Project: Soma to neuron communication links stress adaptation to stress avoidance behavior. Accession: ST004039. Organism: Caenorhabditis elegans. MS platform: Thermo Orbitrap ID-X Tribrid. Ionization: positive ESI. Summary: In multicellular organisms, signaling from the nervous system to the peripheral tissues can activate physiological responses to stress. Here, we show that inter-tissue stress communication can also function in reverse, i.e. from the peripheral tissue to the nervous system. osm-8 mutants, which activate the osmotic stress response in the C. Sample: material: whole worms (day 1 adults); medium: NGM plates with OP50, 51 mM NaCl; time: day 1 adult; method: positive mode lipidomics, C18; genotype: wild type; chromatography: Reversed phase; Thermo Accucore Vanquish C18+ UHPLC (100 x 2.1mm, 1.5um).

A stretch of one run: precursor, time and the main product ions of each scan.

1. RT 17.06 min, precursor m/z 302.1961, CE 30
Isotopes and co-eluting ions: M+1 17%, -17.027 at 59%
81.4315 | 90 / 86.0326 | 91 / 115.0745 | 77 / 162.5055 | 79 / 234.9168 | 100

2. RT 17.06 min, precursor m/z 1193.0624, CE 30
502.3815 | 100 / 720.1110 | 82 / 775.1279 | 96

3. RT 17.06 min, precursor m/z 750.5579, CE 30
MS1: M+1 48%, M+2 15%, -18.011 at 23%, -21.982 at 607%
88.1120 | 100 / 271.8393 | 3 / 282.8983 | 3

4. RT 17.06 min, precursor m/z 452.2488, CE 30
59.8983 | 36 / 89.0605 | 60 / 133.0855 | 57 / 174.1941 | 34 / 239.1469 | 48 / 298.1371 | 37 / 369.3553 | 100

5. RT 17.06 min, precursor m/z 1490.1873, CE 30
221.6979 | 22 / 591.5705 | 65 / 617.5893 | 100

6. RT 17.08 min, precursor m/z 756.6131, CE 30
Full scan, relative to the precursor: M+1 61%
107.1082 | 21 / 113.1112 | 23 / 138.1569 | 22 / 236.0023 | 21 / 257.8891 | 21 / 353.3053 | 100 / 365.3055 | 89 / 372.8098 | 23 / 713.5402 | 25

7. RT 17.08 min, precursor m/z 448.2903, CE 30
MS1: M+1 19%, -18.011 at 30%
54.8972 | 14 / 59.0604 | 27 / 88.1119 | 100 / 102.1281 | 17

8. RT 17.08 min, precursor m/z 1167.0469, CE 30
150.0882 | 97 / 207.2053 | 88 / 256.8461 | 89 / 282.1420 | 86 / 310.2740 | 90 / 427.9674 | 88 / 443.2219 | 87 / 475.8482 | 100 / 481.0519 | 88 / 492.0031 | 91 / 676.6181 | 86 / 772.9729 | 90 / 885.8215 | 90 / 911.3078 | 88 / 934.6827 | 94 / 979.5739 | 86 / 1121.0016 | 89 / 1147.1200 | 100

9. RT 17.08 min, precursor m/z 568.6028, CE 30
103.9634 | 97 / 198.9909 | 99 / 204.1545 | 85 / 214.8800 | 100 / 548.0482 | 83

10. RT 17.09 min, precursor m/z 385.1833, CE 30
53.9095 | 64 / 59.0603 | 67 / 83.9685 | 68 / 88.1120 | 100 / 97.0646 | 81 / 109.0646 | 74 / 139.0622 | 67

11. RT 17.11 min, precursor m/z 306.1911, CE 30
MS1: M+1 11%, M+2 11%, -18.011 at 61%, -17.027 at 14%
97.8001 | 71 / 113.0592 | 100 / 149.6581 | 80

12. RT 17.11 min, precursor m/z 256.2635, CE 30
64.6748 | 13 / 193.8430 | 13 / 194.0090 | 14 / 256.2630 | 100

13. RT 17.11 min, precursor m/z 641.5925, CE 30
116.0889 | 83 / 118.0761 | 100 / 141.1516 | 81 / 148.0810 | 75 / 493.2235 | 84 / 522.4549 | 84

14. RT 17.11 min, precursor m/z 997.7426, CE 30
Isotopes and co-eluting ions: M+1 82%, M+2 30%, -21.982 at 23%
282.0743 | 46 / 300.0844 | 42 / 476.8491 | 24 / 552.6531 | 24 / 680.6539 | 100 / 932.8020 | 25

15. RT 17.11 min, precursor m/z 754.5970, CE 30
120.9662 | 53 / 164.0085 | 68 / 385.7351 | 16 / 591.5692 | 56 / 613.5493 | 24 / 711.5240 | 100

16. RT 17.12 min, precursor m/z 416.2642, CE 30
53.8684 | 26 / 88.1120 | 100 / 117.8244 | 20 / 143.2321 | 21 / 342.2561 | 30

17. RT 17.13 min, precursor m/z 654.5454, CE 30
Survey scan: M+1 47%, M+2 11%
85.0494 | 80 / 88.1121 | 100 / 173.0359 | 86 / 347.9056 | 79

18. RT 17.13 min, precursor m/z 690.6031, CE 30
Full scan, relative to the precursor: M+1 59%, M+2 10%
75.9847 | 89 / 119.1483 | 85 / 123.1661 | 79 / 166.9237 | 81 / 173.1030 | 90 / 214.0597 | 77 / 217.1275 | 83 / 315.6607 | 87 / 333.1739 | 92 / 391.1504 | 83 / 444.1800 | 81 / 468.8137 | 82 / 502.8646 | 85 / 514.1837 | 81 / 556.2631 | 80 / 569.3895 | 90 / 605.8762 | 100 / 630.4730 | 78

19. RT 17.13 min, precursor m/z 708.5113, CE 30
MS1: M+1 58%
256.9163 | 11 / 396.3073 | 8 / 439.2004 | 11 / 487.0103 | 10 / 495.2654 | 100 / 551.3275 | 84 / 607.3906 | 90 / 663.4507 | 35

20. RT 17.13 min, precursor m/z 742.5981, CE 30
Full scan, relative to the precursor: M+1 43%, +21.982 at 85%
82.9208 | 46 / 85.0646 | 51 / 97.1018 | 42 / 164.0088 | 62 / 164.9426 | 39 / 184.0759 | 45 / 318.3806 | 43 / 419.3101 | 51 / 447.3437 | 100 / 548.4088 | 51 / 699.5297 | 52

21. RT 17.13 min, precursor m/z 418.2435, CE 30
52.9506 | 25 / 59.0604 | 28 / 88.1118 | 100 / 171.1149 | 21

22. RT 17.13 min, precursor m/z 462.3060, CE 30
59.0604 | 53 / 88.1119 | 100 / 88.8609 | 27 / 102.1278 | 76

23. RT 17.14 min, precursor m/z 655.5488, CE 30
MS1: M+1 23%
148.8607 | 88 / 278.7228 | 82 / 296.3040 | 100 / 312.7770 | 86 / 529.1740 | 80

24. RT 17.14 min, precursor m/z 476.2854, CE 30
59.0603 | 39 / 88.1121 | 100 / 102.1274 | 35 / 110.0725 | 38 / 173.8771 | 28 / 376.4380 | 34 / 440.3407 | 32

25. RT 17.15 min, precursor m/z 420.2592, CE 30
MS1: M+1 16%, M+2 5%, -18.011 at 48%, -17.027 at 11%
59.0603 | 99 / 88.1117 | 100 / 101.8849 | 63 / 284.7915 | 55

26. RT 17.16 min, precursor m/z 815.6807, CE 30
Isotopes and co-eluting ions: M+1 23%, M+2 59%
97.1009 | 2 / 184.0732 | 82 / 238.2527 | 19 / 239.2563 | 9 / 250.2529 | 100 / 251.2563 | 43 / 252.2686 | 3 / 268.2628 | 10 / 269.2667 | 4 / 384.3853 | 4 / 605.6109 | 7 / 616.6033 | 7 / 617.6049 | 27 / 618.6182 | 4 / 619.6213 | 6 / 634.6122 | 4 / 635.6214 | 11 / 674.6180 | 2

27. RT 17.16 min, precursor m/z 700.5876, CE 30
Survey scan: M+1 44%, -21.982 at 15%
110.5462 | 79 / 208.2095 | 89 / 314.4772 | 73 / 381.3381 | 100 / 471.8528 | 88

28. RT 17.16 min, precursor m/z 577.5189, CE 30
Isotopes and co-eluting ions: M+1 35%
81.0697 | 2 / 83.0853 | 2 / 85.1010 | 2 / 95.0853 | 5 / 97.1010 | 3 / 109.1012 | 3 / 121.1010 | 2 / 123.1166 | 2 / 236.2383 | 3 / 237.2400 | 2 / 238.2528 | 26 / 239.2565 | 14 / 250.2526 | 100 / 251.2562 | 54 / 251.2901 | 2 / 268.2631 | 17 / 269.2663 | 9 / 559.5650 | 3

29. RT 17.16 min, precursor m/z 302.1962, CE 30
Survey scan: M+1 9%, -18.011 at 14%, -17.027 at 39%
52.8941 | 95 / 99.0438 | 91 / 118.9183 | 98 / 133.1456 | 100 / 241.8370 | 90

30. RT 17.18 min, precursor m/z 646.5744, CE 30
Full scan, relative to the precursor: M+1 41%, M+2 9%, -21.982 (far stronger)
71.8418 | 5 / 646.5742 | 100

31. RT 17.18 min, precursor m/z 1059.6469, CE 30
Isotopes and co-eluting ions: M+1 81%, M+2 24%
119.0853 | 100 / 124.7308 | 14 / 290.2983 | 16 / 837.4899 | 15

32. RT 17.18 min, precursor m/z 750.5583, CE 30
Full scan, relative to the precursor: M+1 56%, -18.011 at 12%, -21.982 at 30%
88.1120 | 100 / 156.8445 | 3 / 608.5747 | 6 / 609.5781 | 8

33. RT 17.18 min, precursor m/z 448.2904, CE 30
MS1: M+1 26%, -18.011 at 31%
60.9398 | 24 / 83.8226 | 25 / 84.8149 | 25 / 88.1120 | 100 / 99.0436 | 27 / 113.4314 | 24 / 186.6573 | 23 / 194.3218 | 25 / 196.4391 | 26 / 253.3464 | 21

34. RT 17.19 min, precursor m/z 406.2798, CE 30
53.4656 | 95 / 54.3406 | 79 / 77.4246 | 81 / 82.8456 | 87 / 95.0855 | 100 / 150.7908 | 92 / 153.7865 | 76 / 173.6682 | 80 / 203.5915 | 79 / 232.1056 | 90 / 260.5427 | 84 / 312.0079 | 84

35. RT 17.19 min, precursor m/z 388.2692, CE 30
67.0902 | 24 / 88.1120 | 100 / 144.9879 | 24 / 312.6836 | 28

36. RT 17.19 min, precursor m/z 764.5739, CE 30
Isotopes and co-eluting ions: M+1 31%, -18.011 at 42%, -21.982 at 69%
102.1274 | 100 / 164.1797 | 8 / 184.0741 | 12 / 336.7785 | 9

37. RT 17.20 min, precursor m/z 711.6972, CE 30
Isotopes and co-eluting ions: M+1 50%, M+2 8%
88.1119 | 100 / 88.9947 | 1 / 89.7522 | 2 / 118.1223 | 5 / 162.2843 | 1 / 181.4442 | 1

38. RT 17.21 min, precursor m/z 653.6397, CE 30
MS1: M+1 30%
111.0441 | 100 / 141.1261 | 37 / 329.1343 | 51 / 368.2881 | 58

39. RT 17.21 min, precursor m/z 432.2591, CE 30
58.4072 | 28 / 59.6434 | 26 / 66.7761 | 28 / 82.6832 | 30 / 88.1121 | 100 / 136.1328 | 31 / 159.0649 | 29 / 395.5663 | 30

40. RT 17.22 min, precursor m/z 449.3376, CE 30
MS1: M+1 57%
59.0604 | 100 / 81.0820 | 28 / 82.0914 | 31 / 88.1120 | 40

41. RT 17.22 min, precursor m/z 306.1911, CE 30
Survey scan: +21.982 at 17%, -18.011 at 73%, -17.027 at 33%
155.2448 | 100 / 232.9173 | 74 / 299.2287 | 76

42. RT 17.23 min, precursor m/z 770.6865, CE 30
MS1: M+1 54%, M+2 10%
113.0598 | 87 / 184.0728 | 100 / 520.9092 | 41 / 681.3619 | 41

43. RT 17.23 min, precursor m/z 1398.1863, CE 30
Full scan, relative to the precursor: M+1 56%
184.0744 | 14 / 335.7337 | 11 / 620.3680 | 11 / 633.5831 | 100 / 1043.0470 | 12

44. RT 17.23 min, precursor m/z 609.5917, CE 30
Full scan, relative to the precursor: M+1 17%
95.0854 | 3 / 123.1172 | 2 / 238.2530 | 18 / 239.2559 | 26 / 240.2594 | 12 / 250.2529 | 59 / 251.2562 | 100 / 251.2904 | 4 / 252.2597 | 58 / 253.2627 | 11 / 268.2623 | 8 / 269.2676 | 14 / 270.2713 | 10 / 357.3563 | 4 / 579.5832 | 5 / 590.5760 | 3 / 591.5808 | 11 / 609.5955 | 12

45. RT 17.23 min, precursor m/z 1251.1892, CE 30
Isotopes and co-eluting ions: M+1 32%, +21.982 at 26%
250.2526 | 100 / 251.2575 | 38 / 268.2639 | 32 / 607.5870 | 22 / 608.6021 | 24

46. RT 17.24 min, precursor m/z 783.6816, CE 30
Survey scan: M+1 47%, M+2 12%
109.8054 | 47 / 137.5668 | 49 / 149.4153 | 50 / 184.0731 | 100 / 363.2898 | 78

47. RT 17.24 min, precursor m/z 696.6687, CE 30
74.0964 | 100 / 173.9378 | 12 / 184.0724 | 11 / 250.2536 | 21 / 653.1899 | 12

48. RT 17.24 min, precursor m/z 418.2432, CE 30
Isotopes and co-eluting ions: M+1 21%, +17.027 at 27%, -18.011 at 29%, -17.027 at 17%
71.2732 | 48 / 71.5257 | 56 / 74.0957 | 57 / 80.1432 | 59 / 88.1121 | 100 / 92.3309 | 48 / 117.4123 | 51 / 181.6586 | 60 / 271.0599 | 51

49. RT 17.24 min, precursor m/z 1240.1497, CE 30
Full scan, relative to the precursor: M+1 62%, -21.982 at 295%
184.0698 | 12 / 295.7448 | 14 / 365.3824 | 12 / 616.5622 | 100 / 646.5750 | 100 / 981.8720 | 14 / 1101.5276 | 15

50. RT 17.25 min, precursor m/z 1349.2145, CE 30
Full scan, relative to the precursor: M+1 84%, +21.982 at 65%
143.3626 | 32 / 250.2533 | 100 / 316.6172 | 35 / 352.3819 | 33 / 382.4117 | 30

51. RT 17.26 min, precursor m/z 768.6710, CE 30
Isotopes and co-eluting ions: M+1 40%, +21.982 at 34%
120.9664 | 60 / 164.0085 | 78 / 605.5806 | 44 / 622.6153 | 44 / 725.5421 | 100 / 762.3158 | 45

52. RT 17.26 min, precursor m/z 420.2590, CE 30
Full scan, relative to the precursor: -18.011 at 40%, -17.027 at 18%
59.0605 | 100 / 67.7033 | 63 / 69.7068 | 63 / 70.2280 | 60 / 74.3782 | 77 / 74.6731 | 62 / 80.3219 | 66 / 106.2887 | 65 / 178.4431 | 66 / 196.0205 | 74 / 350.0226 | 68

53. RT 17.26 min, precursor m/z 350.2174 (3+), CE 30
126.4128 | 72 / 200.2919 | 75 / 246.8186 | 83 / 275.1981 | 79 / 751.4526 | 100

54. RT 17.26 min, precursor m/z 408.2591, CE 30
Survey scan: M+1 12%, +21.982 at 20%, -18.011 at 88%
70.9973 | 80 / 71.8890 | 84 / 97.0649 | 98 / 157.6372 | 88 / 203.4907 | 87 / 222.4265 | 100

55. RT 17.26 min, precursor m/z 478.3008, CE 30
59.0604 | 4 / 77.0101 | 4 / 88.1119 | 100 / 118.8887 | 4 / 344.3903 | 4

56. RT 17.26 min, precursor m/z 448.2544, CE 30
51.3648 | 16 / 88.1120 | 100 / 121.0423 | 16 / 336.2519 | 14

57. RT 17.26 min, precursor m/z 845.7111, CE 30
91.9095 | 12 / 102.1276 | 55 / 184.0734 | 100 / 185.0767 | 25 / 294.7723 | 15 / 410.8948 | 11 / 433.1577 | 14 / 707.8606 | 12

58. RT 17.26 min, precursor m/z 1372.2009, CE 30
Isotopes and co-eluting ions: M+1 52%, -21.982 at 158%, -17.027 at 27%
168.1077 | 22 / 177.9429 | 20 / 292.9714 | 20 / 309.6965 | 22 / 478.5442 | 20 / 591.6599 | 22 / 597.9066 | 22 / 646.5705 | 46 / 647.5663 | 28 / 715.8551 | 21 / 747.6125 | 80 / 748.6146 | 100

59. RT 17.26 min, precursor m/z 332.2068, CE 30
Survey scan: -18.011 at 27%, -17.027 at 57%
55.9550 | 83 / 66.2113 | 87 / 79.8126 | 82 / 146.5179 | 97 / 205.6091 | 100

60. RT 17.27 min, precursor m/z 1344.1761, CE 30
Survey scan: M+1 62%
357.4067 | 61 / 579.5715 | 100 / 597.9585 | 58 / 995.1126 | 67 / 996.8004 | 60 / 1108.9354 | 61

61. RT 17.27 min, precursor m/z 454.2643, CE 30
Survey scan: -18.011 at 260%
55.8532 | 66 / 69.0562 | 75 / 88.1119 | 100 / 98.7911 | 74 / 149.4250 | 84 / 205.2655 | 78 / 215.8155 | 73 / 239.5582 | 72

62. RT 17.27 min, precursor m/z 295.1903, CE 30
52.0379 | 86 / 95.0721 | 77 / 148.1412 | 87 / 234.7489 | 100

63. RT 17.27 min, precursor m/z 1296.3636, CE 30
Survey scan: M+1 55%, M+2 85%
149.0451 | 45 / 262.3295 | 38 / 341.0194 | 56 / 355.0688 | 100 / 356.0691 | 76

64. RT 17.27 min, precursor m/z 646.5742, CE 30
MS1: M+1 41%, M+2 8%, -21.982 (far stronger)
646.2882 | 1 / 646.3472 | 1 / 646.5736 | 100 / 646.8006 | 1 / 646.8563 | 1

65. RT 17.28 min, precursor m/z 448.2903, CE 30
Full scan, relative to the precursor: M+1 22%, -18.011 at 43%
73.7505 | 12 / 88.1117 | 100 / 91.3615 | 14 / 110.3693 | 11 / 197.0813 | 11 / 221.4541 | 12

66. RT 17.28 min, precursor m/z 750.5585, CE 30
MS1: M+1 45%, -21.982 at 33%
88.1118 | 100 / 209.0014 | 3 / 589.2285 | 3 / 702.3879 | 3

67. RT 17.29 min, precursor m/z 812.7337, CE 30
88.1121 | 48 / 109.1002 | 10 / 184.0738 | 21 / 250.2522 | 16 / 489.9772 | 10 / 492.7271 | 10 / 671.5967 | 100 / 672.5966 | 21 / 730.4446 | 10

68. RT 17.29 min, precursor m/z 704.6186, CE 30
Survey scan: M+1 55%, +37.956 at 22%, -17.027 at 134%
89.0591 | 20 / 100.0669 | 15 / 122.8932 | 18 / 409.3309 | 41 / 419.3148 | 35 / 501.2073 | 18 / 543.6870 | 17 / 704.6260 | 100

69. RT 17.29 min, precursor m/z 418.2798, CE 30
59.0603 | 59 / 74.0963 | 35 / 88.1120 | 100 / 104.1052 | 41 / 387.0612 | 39

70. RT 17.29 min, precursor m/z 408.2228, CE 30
87.3425 | 95 / 144.0872 | 100 / 205.0358 | 78

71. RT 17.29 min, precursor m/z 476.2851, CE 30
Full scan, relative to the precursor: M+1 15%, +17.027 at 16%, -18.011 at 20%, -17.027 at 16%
59.0604 | 66 / 59.9042 | 45 / 74.9759 | 42 / 88.1121 | 100 / 96.8625 | 50 / 97.0649 | 40 / 102.1279 | 59 / 145.1703 | 57 / 338.1527 | 50 / 356.1677 | 45

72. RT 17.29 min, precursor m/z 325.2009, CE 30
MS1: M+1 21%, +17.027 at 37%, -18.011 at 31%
54.8927 | 85 / 55.5743 | 91 / 68.7050 | 100 / 84.5818 | 84 / 101.0652 | 91 / 211.0346 | 100

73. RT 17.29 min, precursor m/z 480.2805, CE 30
88.1118 | 100 / 89.1153 | 52 / 345.2129 | 27

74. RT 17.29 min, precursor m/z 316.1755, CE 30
67.9349 | 62 / 83.0939 | 58 / 88.1118 | 100 / 119.9623 | 51 / 162.0818 | 51
